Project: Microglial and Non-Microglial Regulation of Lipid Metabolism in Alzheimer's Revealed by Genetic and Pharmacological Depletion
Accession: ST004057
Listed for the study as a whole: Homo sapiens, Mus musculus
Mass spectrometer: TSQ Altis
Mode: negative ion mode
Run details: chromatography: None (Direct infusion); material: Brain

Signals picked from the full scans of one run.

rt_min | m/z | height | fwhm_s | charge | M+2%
0.60 | 937.1 | 4.1e4 | 6 | - | -
0.60 | 983.9 | 3.9e4 | 5 | - | -
0.61 | 722.1 | 9.2e4 | 8 | - | -
0.61 | 718.9 | 8.2e4 | 7 | - | -
0.61 | 756.2 | 7.7e4 | 10 | - | -
0.61 | 904.4 | 7.0e4 | 20 | - | -
0.61 | 909.1 | 6.0e4 | 8 | - | -
0.61 | 964.6 | 5.3e4 | 8 | - | -
0.61 | 976.8 | 5.0e4 | 8 | - | -
0.63 | 754.6 | 1.2e5 | 27 | - | -
0.63 | 701.5 | 1.0e5 | 30 | - | -
0.63 | 878.4 | 9.0e4 | 8 | - | -
0.63 | 698.7 | 7.3e4 | 19 | - | -
0.63 | 814.2 | 7.3e4 | 8 | - | -
0.63 | 601.9 | 7.0e4 | 10 | - | -
0.63 | 706.8 | 6.8e4 | 17 | - | -
0.63 | 705.9 | 6.0e4 | 22 | - | -
0.63 | 697.8 | 5.8e4 | 7 | - | -
0.63 | 713.0 | 5.8e4 | 13 | - | -
0.63 | 670.1 | 5.7e4 | 10 | - | -
0.63 | 627.5 | 5.0e4 | 14 | - | -
0.63 | 621.8 | 4.3e4 | 10 | - | -
0.64 | 830.5 | 9.4e4 | 8 | - | -
0.64 | 731.5 | 8.2e4 | 9 | - | -
0.64 | 787.2 | 7.5e4 | 5 | - | -
0.64 | 737.9 | 7.3e4 | 11 | - | -
0.64 | 613.7 | 6.8e4 | 8 | - | -
0.64 | 668.9 | 6.7e4 | 13 | - | -
0.64 | 772.1 | 6.6e4 | 5 | - | -
0.64 | 735.3 | 5.9e4 | 20 | - | -
0.64 | 921.4 | 5.9e4 | 13 | - | -
0.64 | 924.3 | 5.8e4 | 26 | - | -
0.64 | 667.8 | 4.8e4 | 12 | - | -
0.64 | 981.6 | 4.7e4 | 11 | - | -
0.65 | 702.4 | 9.4e4 | 26 | - | -
0.65 | 634.9 | 8.3e4 | 34 | - | -
0.65 | 724.2 | 8.2e4 | 4 | - | -
0.65 | 831.0 | 7.8e4 | 7 | - | -
0.65 | 922.6 | 6.6e4 | 6 | 1 | -
0.65 | 891.4 | 6.4e4 | 24 | - | -
